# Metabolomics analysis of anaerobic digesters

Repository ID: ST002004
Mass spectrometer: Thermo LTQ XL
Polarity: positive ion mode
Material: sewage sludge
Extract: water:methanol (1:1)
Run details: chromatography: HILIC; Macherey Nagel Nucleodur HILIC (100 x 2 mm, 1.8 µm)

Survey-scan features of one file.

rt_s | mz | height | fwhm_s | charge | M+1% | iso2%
661 | 412.081 | 3.6e5 | 26 | - | - | -
661 | 262.981 | 1.0e5 | 60 | - | - | -
661 | 452.634 | 7.2e4 | 20 | 2 | 56 | -
661 | 463.626 | 4.9e4 | 17 | 2 | 54 | -
661 | 453.083 | 4.7e4 | 16 | - | - | -
661 | 464.624 | 2.7e4 | 10 | - | - | -
661 | 172.094 | 2.5e4 | 14 | - | - | -
661 | 214.084 | 1.8e4 | 18 | - | - | -
661 | 288.116 | 1.7e4 | 6 | - | - | -
662 | 593.201 | 3.3e5 | 23 | 1 | 17 | 17
662 | 483.622 | 7.8e4 | 7 | - | - | -
662 | 451.150 | 6.1e4 | 13 | - | - | -
662 | 325.073 | 4.5e4 | 33 | - | - | -
662 | 597.173 | 4.4e4 | 11 | - | - | -
662 | 371.080 | 4.1e4 | 5 | - | - | -
662 | 288.117 | 2.5e4 | 15 | - | - | -
662 | 525.123 | 2.0e4 | 6 | - | - | -
662 | 375.250 | 1.4e4 | 35 | - | - | -
662 | 268.188 | 1.2e4 | 8 | - | - | -
663 | 60.044 | 3.0e5 | 17 | - | - | -
663 | 458.638 | 2.0e4 | 12 | - | - | -
663 | 62.982 | 1.9e4 | 29 | - | - | -
663 | 410.931 | 1.6e4 | 9 | - | - | -
663 | 501.119 | 1.5e4 | 14 | - | - | -
663 | 99.360 | 1.3e4 | 5 | - | - | -
664 | 308.081 | 2.2e4 | 8 | - | - | -
664 | 286.108 | 2.1e4 | 7 | - | - | -
664 | 308.078 | 1.9e4 | 9 | - | - | -
664 | 472.631 | 1.5e4 | 11 | - | - | -
665 | 615.184 | 4.5e4 | 15 | 1 | 31 | -
665 | 443.628 | 3.6e4 | 11 | - | - | -
665 | 186.988 | 2.5e4 | 5 | - | - | -
665 | 460.622 | 1.9e4 | 8 | - | - | -
665 | 388.037 | 1.6e4 | 14 | - | - | -
665 | 471.613 | 1.5e4 | 5 | - | - | -
666 | 268.097 | 5.1e4 | 10 | - | - | -
666 | 609.176 | 4.4e4 | 11 | - | - | -
666 | 82.945 | 3.1e4 | 4 | - | - | -
666 | 308.112 | 2.7e4 | 14 | - | - | -
666 | 106.971 | 2.4e4 | 46 | - | - | -
666 | 136.940 | 2.2e4 | 12 | - | - | -
666 | 299.044 | 1.7e4 | 17 | - | - | -
666 | 64.023 | 1.6e4 | 11 | - | - | -
666 | 114.091 | 1.6e4 | 40 | - | - | -
666 | 128.954 | 1.3e4 | 10 | - | - | -
667 | 434.008 | 2.2e4 | 8 | - | - | -
667 | 115.086 | 1.9e4 | 7 | - | - | -
667 | 120.101 | 1.3e4 | 9 | - | - | -
667 | 307.939 | 1.0e4 | 12 | - | - | -
668 | 451.152 | 3.6e4 | 4 | - | - | -
668 | 286.106 | 3.2e4 | 12 | - | - | -
668 | 328.927 | 2.2e4 | 8 | - | - | -
668 | 186.976 | 1.9e4 | 6 | - | - | -
668 | 164.106 | 1.6e4 | 12 | - | - | -
668 | 165.010 | 1.3e4 | 5 | - | - | -
668 | 131.162 | 1.4e4 | 10 | - | - | -
669 | 198.185 | 3.1e4 | 8 | - | - | -
669 | 289.112 | 1.6e4 | 14 | - | - | -
669 | 73.707 | 1.2e4 | 24 | - | - | -
669 | 173.078 | 1.2e4 | 8 | - | - | -
670 | 178.125 | 4.2e4 | 15 | - | - | -
670 | 104.999 | 2.1e4 | 19 | - | - | -
670 | 107.966 | 2.0e4 | 14 | - | - | -
671 | 106.086 | 2.5e4 | 17 | - | - | -
671 | 194.661 | 1.1e4 | 10 | - | - | -
672 | 180.978 | 7.9e4 | 42 | - | - | -
672 | 508.990 | 1.7e4 | 7 | - | - | -
673 | 186.992 | 3.8e4 | 9 | - | - | -
673 | 366.054 | 3.5e4 | 12 | - | - | -
673 | 104.997 | 3.0e4 | 5 | - | - | -
673 | 77.071 | 1.1e4 | 18 | - | - | -
674 | 82.945 | 2.8e4 | 13 | - | - | -
674 | 164.947 | 1.4e4 | 4 | - | - | -
674 | 308.252 | 1.2e4 | 31 | - | - | -
675 | 96.922 | 1.6e4 | 6 | - | - | -
675 | 199.180 | 9.0e3 | 6 | - | - | -
676 | 82.026 | 3.3e4 | 11 | - | - | -
676 | 463.304 | 1.5e4 | 24 | - | - | -
676 | 344.984 | 8.5e4 | 65 | - | - | -
676 | 288.117 | 2.4e4 | 18 | - | - | -
676 | 260.928 | 2.1e4 | 18 | - | - | -
676 | 62.981 | 1.6e4 | 14 | - | - | -
676 | 161.092 | 1.4e4 | 5 | - | - | -
677 | 60.044 | 3.6e5 | 4 | - | - | -
677 | 568.175 | 9.7e3 | 5 | - | - | -
678 | 66.150 | 1.2e4 | 72 | - | - | -
678 | 207.159 | 1.1e4 | 4 | - | - | -
679 | 286.107 | 3.6e4 | 13 | - | - | -
679 | 320.094 | 2.5e4 | 39 | - | - | -
679 | 389.213 | 2.2e4 | 21 | - | - | -
679 | 289.113 | 1.4e4 | 4 | - | - | -
679 | 118.086 | 1.3e4 | 12 | - | - | -
679 | 115.086 | 1.2e4 | 18 | - | - | -
680 | 325.073 | 4.5e4 | 7 | - | - | -
680 | 419.277 | 2.6e4 | 43 | - | - | -
680 | 187.001 | 1.6e4 | 5 | - | - | -
680 | 146.094 | 1.1e4 | 9 | - | - | -
681 | 193.143 | 9.5e3 | 5 | - | - | -
682 | 347.032 | 1.3e4 | 4 | - | - | -
683 | 202.969 | 3.0e5 | 78 | - | - | -
683 | 81.988 | 2.9e4 | 22 | - | - | -
683 | 96.921 | 2.7e4 | 10 | - | - | -
683 | 188.999 | 1.3e4 | 6 | - | - | -
683 | 453.134 | 1.0e4 | 7 | - | - | -
683 | 82.945 | 2.9e4 | 14 | - | - | -
683 | 308.078 | 2.0e4 | 10 | - | - | -
683 | 286.098 | 1.9e4 | 16 | - | - | -
684 | 286.119 | 4.4e4 | 23 | - | - | -
684 | 277.062 | 3.2e4 | 24 | - | - | -
684 | 286.970 | 1.2e4 | 11 | - | - | -
685 | 325.072 | 5.1e4 | 4 | - | - | -
685 | 222.005 | 3.8e4 | 40 | - | - | -
685 | 289.111 | 2.0e4 | 4 | - | - | -
685 | 269.099 | 1.5e4 | 37 | - | - | -
686 | 413.083 | 1.6e4 | 13 | - | - | -
686 | 330.061 | 1.5e4 | 12 | - | - | -
686 | 368.051 | 1.4e4 | 19 | - | - | -
688 | 268.097 | 3.8e4 | 23 | - | - | -
688 | 266.157 | 1.3e4 | 17 | - | - | -
689 | 104.109 | 1.5e4 | 17 | - | - | -
689 | 388.036 | 1.3e4 | 14 | - | - | -
689 | 203.972 | 1.1e4 | 14 | - | - | -
689 | 105.000 | 1.0e4 | 8 | - | - | -
689 | 392.096 | 1.0e4 | 18 | - | - | -
689 | 62.060 | 8.5e3 | 4 | - | - | -
690 | 449.218 | 1.8e4 | 8 | - | - | -
690 | 548.355 | 2.2e4 | 5 | - | - | -
690 | 299.043 | 1.7e4 | 21 | - | - | -
690 | 199.180 | 1.2e4 | 4 | - | - | -
690 | 347.031 | 1.0e4 | 4 | - | - | -
690 | 194.660 | 9.8e3 | 41 | - | - | -
691 | 308.088 | 4.5e4 | 19 | - | - | -
691 | 451.647 | 3.5e4 | 4 | - | - | -
691 | 386.073 | 2.8e4 | 61 | - | - | -
692 | 80.948 | 5.3e4 | 10 | - | - | -
692 | 286.107 | 4.7e4 | 27 | - | - | -
692 | 300.946 | 2.2e4 | 40 | - | - | -
692 | 150.094 | 9.9e3 | 5 | - | - | -
693 | 325.073 | 7.9e4 | 9 | - | - | -
693 | 165.109 | 5.5e4 | 29 | - | - | -
693 | 82.026 | 3.1e4 | 11 | - | - | -
693 | 101.071 | 1.7e4 | 17 | - | - | -
693 | 402.047 | 1.3e4 | 8 | - | - | -
693 | 213.090 | 9.2e3 | 9 | - | - | -
694 | 346.052 | 6.9e4 | 49 | - | - | -
694 | 148.060 | 4.6e4 | 20 | - | - | -
695 | 331.081 | 1.9e4 | 5 | - | - | -
695 | 176.103 | 1.7e4 | 20 | - | - | -
695 | 362.025 | 8.5e3 | 7 | - | - | -
696 | 559.344 | 2.1e4 | 16 | 2 | 58 | -
696 | 348.048 | 9.7e3 | 5 | - | - | -
697 | 326.065 | 5.8e4 | 14 | - | - | -
697 | 81.988 | 4.4e4 | 12 | - | - | -
697 | 406.072 | 4.1e4 | 34 | - | - | -
697 | 216.063 | 1.4e4 | 8 | - | - | -
697 | 548.856 | 1.1e4 | 8 | - | - | -
697 | 158.912 | 9.5e3 | 7 | - | - | -
697 | 180.894 | 7.9e3 | 8 | - | - | -
698 | 286.122 | 4.3e4 | 19 | - | - | -
698 | 96.921 | 3.8e4 | 50 | - | - | -
698 | 286.103 | 2.2e4 | 9 | - | - | -
698 | 82.026 | 2.1e4 | 8 | - | - | -
698 | 279.159 | 1.7e4 | 31 | - | - | -
698 | 507.328 | 1.4e4 | 20 | - | - | -
698 | 144.927 | 1.1e4 | 14 | - | - | -
698 | 391.284 | 1.0e4 | 13 | - | - | -
698 | 307.939 | 1.0e4 | 6 | - | - | -
698 | 326.074 | 1.2e4 | 10 | - | - | -
698 | 286.970 | 1.1e4 | 7 | - | - | -
699 | 180.987 | 4.2e4 | 13 | - | - | -
699 | 308.111 | 1.9e4 | 24 | - | - | -
699 | 610.176 | 1.7e4 | 12 | - | - | -
700 | 165.113 | 7.2e4 | 40 | - | - | -
700 | 286.097 | 1.9e4 | 26 | - | - | -
700 | 347.054 | 1.6e4 | 15 | - | - | -
701 | 326.067 | 7.8e4 | 19 | - | - | -
701 | 331.081 | 2.1e4 | 7 | - | - | -
701 | 288.120 | 2.0e4 | 5 | - | - | -
702 | 165.109 | 5.8e4 | 11 | - | - | -
702 | 308.111 | 1.5e4 | 19 | - | - | -
702 | 78.955 | 1.2e4 | 6 | - | - | -
702 | 452.635 | 1.2e4 | 5 | - | - | -
703 | 325.073 | 1.2e5 | 11 | - | - | -
703 | 151.096 | 8.1e3 | 13 | - | - | -
704 | 122.964 | 4.9e4 | 32 | - | - | -
704 | 270.093 | 1.2e4 | 30 | - | - | -
704 | 146.093 | 1.1e4 | 19 | - | - | -
705 | 64.008 | 1.2e4 | 21 | - | - | -
705 | 218.943 | 5.6e4 | 33 | - | - | -
705 | 212.106 | 3.1e4 | 16 | - | - | -
705 | 289.113 | 2.6e4 | 12 | - | - | -
705 | 239.043 | 1.4e4 | 11 | - | - | -
705 | 158.912 | 1.0e4 | 8 | - | - | -
706 | 176.139 | 1.1e4 | 11 | - | - | -
706 | 260.044 | 1.0e4 | 19 | - | - | -
706 | 375.250 | 9.5e3 | 18 | - | - | -
707 | 80.948 | 3.5e4 | 8 | - | - | -
707 | 98.918 | 1.4e4 | 15 | - | - | -
707 | 196.083 | 1.1e4 | 13 | - | - | -
708 | 165.109 | 6.7e4 | 4 | - | - | -
708 | 81.988 | 4.9e4 | 14 | - | - | -
708 | 602.188 | 2.4e4 | 18 | - | - | -
708 | 596.201 | 1.1e4 | 11 | - | - | -
709 | 286.107 | 6.6e4 | 11 | - | - | -
709 | 217.061 | 5.6e4 | 15 | - | - | -
709 | 286.123 | 4.4e4 | 4 | - | - | -
709 | 308.103 | 4.4e4 | 16 | - | - | -
709 | 308.089 | 4.4e4 | 24 | - | - | -
709 | 308.086 | 4.2e4 | 11 | - | - | -
709 | 452.148 | 2.4e4 | 23 | - | - | -
709 | 459.634 | 2.2e4 | 43 | - | - | -
709 | 610.178 | 2.1e4 | 10 | - | - | -
709 | 360.958 | 2.1e4 | 37 | - | - | -
709 | 62.981 | 8.3e3 | 9 | - | - | -
710 | 326.067 | 9.3e4 | 11 | - | - | -
710 | 593.702 | 2.6e4 | 19 | - | - | -
710 | 114.091 | 1.5e4 | 31 | - | - | -
710 | 368.052 | 1.2e4 | 7 | - | - | -
711 | 466.624 | 1.2e4 | 5 | - | - | -
712 | 82.945 | 8.1e3 | 14 | - | - | -
713 | 136.940 | 2.5e5 | 29 | - | - | -
713 | 195.079 | 1.7e5 | 18 | - | - | -
713 | 325.072 | 1.2e5 | 9 | - | - | -
713 | 458.635 | 6.0e4 | 42 | - | - | -
713 | 594.702 | 1.7e4 | 12 | - | - | -
713 | 286.094 | 1.5e4 | 18 | - | - | -
713 | 384.025 | 1.4e4 | 4 | - | - | -
713 | 165.109 | 7.5e4 | 9 | - | - | -
713 | 286.120 | 6.8e4 | 46 | - | - | -
713 | 345.170 | 3.6e4 | 21 | - | - | -
714 | 450.649 | 1.0e5 | 47 | 1 | 18 | -
714 | 594.202 | 5.9e4 | 19 | - | - | -
714 | 268.103 | 4.6e4 | 29 | - | - | -
714 | 601.188 | 4.0e4 | 17 | 2 | 56 | -
714 | 233.035 | 3.9e4 | 16 | - | - | -
714 | 76.075 | 3.7e4 | 15 | - | - | -
714 | 286.099 | 2.3e4 | 26 | - | - | -
714 | 82.026 | 2.0e4 | 11 | - | - | -
714 | 112.895 | 1.9e4 | 14 | - | - | -
714 | 98.918 | 1.3e4 | 13 | - | - | -
714 | 193.141 | 8.6e3 | 14 | - | - | -
715 | 609.175 | 8.4e4 | 45 | 1 | 28 | 26
715 | 138.938 | 2.8e4 | 44 | - | - | -
715 | 286.129 | 2.2e4 | 19 | - | - | -
715 | 308.113 | 1.4e4 | 16 | - | - | -
715 | 64.017 | 1.2e4 | 13 | - | - | -
716 | 325.050 | 1.6e4 | 28 | - | - | -
716 | 308.079 | 1.5e4 | 39 | - | - | -
716 | 571.219 | 1.3e4 | 13 | - | - | -
716 | 246.206 | 1.0e4 | 14 | - | - | -
717 | 81.988 | 6.4e4 | 36 | - | - | -
717 | 212.086 | 4.0e4 | 79 | - | - | -
717 | 278.955 | 3.3e4 | 43 | - | - | -
717 | 331.081 | 1.2e4 | 15 | - | - | -
717 | 166.113 | 8.7e3 | 6 | - | - | -
717 | 341.024 | 8.0e3 | 7 | - | - | -
718 | 131.162 | 1.5e4 | 47 | - | - | -
718 | 118.086 | 1.3e4 | 9 | - | - | -
719 | 324.060 | 2.0e4 | 31 | - | - | -
720 | 151.096 | 9.7e3 | 10 | - | - | -
720 | 382.028 | 2.9e4 | 19 | - | - | -
720 | 76.075 | 2.4e4 | 10 | - | - | -
720 | 112.895 | 1.4e4 | 24 | - | - | -
720 | 164.116 | 1.1e4 | 16 | - | - | -
721 | 158.996 | 2.5e4 | 7 | - | - | -
721 | 247.129 | 1.3e4 | 4 | - | - | -
721 | 199.180 | 9.4e3 | 14 | - | - | -
723 | 286.107 | 5.6e4 | 15 | - | - | -
723 | 324.063 | 2.4e4 | 37 | - | - | -
723 | 460.135 | 1.7e4 | 7 | - | - | -
724 | 310.099 | 2.5e4 | 27 | - | - | -
724 | 602.688 | 1.3e4 | 9 | - | - | -
724 | 306.264 | 1.1e4 | 13 | - | - | -
726 | 136.940 | 2.4e5 | 6 | - | - | -
726 | 165.109 | 9.7e4 | 10 | - | - | -
726 | 80.948 | 2.7e4 | 16 | - | - | -
726 | 101.071 | 2.6e4 | 6 | - | - | -
726 | 308.107 | 1.9e4 | 12 | - | - | -
726 | 391.284 | 1.4e4 | 7 | - | - | -
727 | 449.216 | 5.1e4 | 75 | 1 | 34 | -
727 | 176.139 | 1.5e4 | 29 | - | - | -
727 | 466.623 | 1.2e4 | 19 | - | - | -
727 | 194.658 | 1.0e4 | 53 | - | - | -
728 | 451.150 | 3.7e4 | 18 | - | - | -
728 | 90.091 | 1.4e4 | 9 | - | - | -
728 | 82.026 | 1.3e4 | 11 | - | - | -
728 | 362.025 | 1.2e4 | 14 | - | - | -
728 | 308.112 | 1.1e4 | 8 | - | - | -
728 | 193.143 | 9.8e3 | 20 | - | - | -
728 | 268.097 | 5.1e4 | 7 | - | - | -
728 | 471.353 | 4.0e4 | 10 | 1 | 26 | -
728 | 311.095 | 1.4e4 | 23 | - | - | -
729 | 610.178 | 1.6e4 | 32 | - | - | -
729 | 286.254 | 1.3e4 | 111 | - | - | -
729 | 260.044 | 1.0e4 | 10 | - | - | -
729 | 328.064 | 8.7e3 | 9 | - | - | -
729 | 346.076 | 8.1e3 | 7 | - | - | -
730 | 130.159 | 2.5e5 | 34 | - | - | -
730 | 136.940 | 2.3e5 | 52 | - | - | -
731 | 288.117 | 3.5e4 | 35 | - | - | -
732 | 65.019 | 4.0e4 | 5 | - | - | -
732 | 166.114 | 1.1e4 | 34 | - | - | -
732 | 183.047 | 1.1e4 | 8 | - | - | -
732 | 327.068 | 1.0e4 | 9 | - | - | -
732 | 338.967 | 1.0e4 | 20 | - | - | -
733 | 346.163 | 2.4e4 | 35 | - | - | -
733 | 164.102 | 1.7e4 | 27 | - | - | -
733 | 80.947 | 1.5e4 | 19 | - | - | -
733 | 261.088 | 1.5e4 | 24 | - | - | -
733 | 308.081 | 8.1e3 | 11 | - | - | -
734 | 286.107 | 7.2e4 | 14 | - | - | -
734 | 214.084 | 2.0e4 | 35 | - | - | -
735 | 289.113 | 2.2e4 | 33 | - | - | -
735 | 370.295 | 8.6e3 | 6 | - | - | -
735 | 163.133 | 8.2e3 | 9 | - | - | -
736 | 165.109 | 1.3e5 | 5 | - | - | -
736 | 419.276 | 2.1e4 | 22 | - | - | -
736 | 150.094 | 1.2e4 | 11 | - | - | -
736 | 324.051 | 9.5e3 | 5 | - | - | -
736 | 217.104 | 8.8e3 | 19 | - | - | -
736 | 268.103 | 3.8e4 | 18 | - | - | -
736 | 451.647 | 2.7e4 | 12 | - | - | -
736 | 269.101 | 1.4e4 | 11 | - | - | -
737 | 326.067 | 9.4e4 | 12 | - | - | -
738 | 286.097 | 1.9e4 | 20 | - | - | -
738 | 90.091 | 1.0e4 | 9 | - | - | -
739 | 170.128 | 2.9e4 | 36 | - | - | -
740 | 391.284 | 1.2e4 | 17 | - | - | -
740 | 167.110 | 9.2e3 | 16 | - | - | -
740 | 362.026 | 8.9e3 | 6 | - | - | -
741 | 288.110 | 2.8e5 | 113 | - | - | -
741 | 308.103 | 1.8e4 | 17 | - | - | -
741 | 61.047 | 1.1e4 | 6 | - | - | -
742 | 459.137 | 3.0e4 | 4 | - | - | -
742 | 698.526 | 2.0e4 | 13 | - | - | -
742 | 308.105 | 1.5e4 | 14 | - | - | -
742 | 294.929 | 1.3e4 | 11 | - | - | -
742 | 164.099 | 1.2e4 | 5 | - | - | -
742 | 256.939 | 1.1e4 | 14 | - | - | -
742 | 146.099 | 8.4e3 | 6 | - | - | -
744 | 458.638 | 2.1e4 | 7 | - | - | -
744 | 90.091 | 9.1e3 | 11 | - | - | -
744 | 325.072 | 1.2e5 | 4 | - | - | -
744 | 326.067 | 7.7e4 | 13 | - | - | -
744 | 77.071 | 1.4e4 | 62 | - | - | -
744 | 269.101 | 1.1e4 | 8 | - | - | -
744 | 602.187 | 1.1e4 | 9 | - | - | -
744 | 77.004 | 8.7e3 | 10 | - | - | -
745 | 164.106 | 4.9e4 | 4 | - | - | -
745 | 345.170 | 2.4e4 | 18 | - | - | -
745 | 287.108 | 8.6e3 | 4 | - | - | -
746 | 594.200 | 1.8e4 | 17 | - | - | -
746 | 146.094 | 1.4e4 | 13 | - | - | -
747 | 697.522 | 3.7e4 | 12 | - | - | -
747 | 286.130 | 1.7e4 | 40 | - | - | -
747 | 593.704 | 1.1e4 | 6 | - | - | -
748 | 130.159 | 2.7e5 | 18 | - | - | -
748 | 390.098 | 1.2e4 | 18 | - | - | -
748 | 286.183 | 1.2e4 | 16 | - | - | -
748 | 507.328 | 9.5e3 | 7 | - | - | -
748 | 375.251 | 8.6e3 | 7 | - | - | -
748 | 305.157 | 8.0e3 | 10 | - | - | -
749 | 268.097 | 5.0e4 | 6 | - | - | -
749 | 370.295 | 1.1e4 | 19 | - | - | -
749 | 523.302 | 9.7e3 | 8 | - | - | -
750 | 288.117 | 3.1e4 | 17 | - | - | -
750 | 180.987 | 2.3e4 | 25 | - | - | -
750 | 286.044 | 1.3e4 | 20 | - | - | -
750 | 362.025 | 7.9e3 | 8 | - | - | -
751 | 286.099 | 2.7e4 | 8 | - | - | -
751 | 207.159 | 1.3e4 | 49 | - | - | -
751 | 601.690 | 9.2e3 | 4 | - | - | -
751 | 286.140 | 8.2e3 | 5 | - | - | -
752 | 325.073 | 1.0e5 | 45 | - | - | -
752 | 118.086 | 1.4e4 | 4 | - | - | -
752 | 611.171 | 1.3e4 | 13 | - | - | -
752 | 80.947 | 1.3e4 | 12 | - | - | -
752 | 100.112 | 1.1e4 | 28 | - | - | -
752 | 146.093 | 1.9e4 | 22 | - | - | -
752 | 305.087 | 1.3e4 | 7 | - | - | -
754 | 309.099 | 1.1e5 | 28 | - | - | -
754 | 286.108 | 6.0e4 | 13 | - | - | -
754 | 287.121 | 1.3e4 | 15 | - | - | -
755 | 326.067 | 7.1e4 | 20 | - | - | -
755 | 176.139 | 1.5e4 | 12 | - | - | -
755 | 163.132 | 1.1e4 | 14 | - | - | -
755 | 124.087 | 8.4e3 | 7 | - | - | -
756 | 165.109 | 2.1e5 | 24 | - | - | -
756 | 268.098 | 3.9e4 | 12 | - | - | -
756 | 324.075 | 2.7e4 | 7 | - | - | -
757 | 402.047 | 1.8e4 | 34 | - | - | -
758 | 473.339 | 1.4e4 | 7 | - | - | -
759 | 59.060 | 3.3e4 | 4 | - | - | -
759 | 308.089 | 2.0e4 | 18 | - | - | -
759 | 96.921 | 1.7e4 | 12 | - | - | -
759 | 64.016 | 1.4e4 | 5 | - | - | -
759 | 466.622 | 1.2e4 | 11 | - | - | -
759 | 553.208 | 1.2e4 | 22 | - | - | -
759 | 391.284 | 1.2e4 | 20 | - | - | -
759 | 384.025 | 1.1e4 | 40 | - | - | -
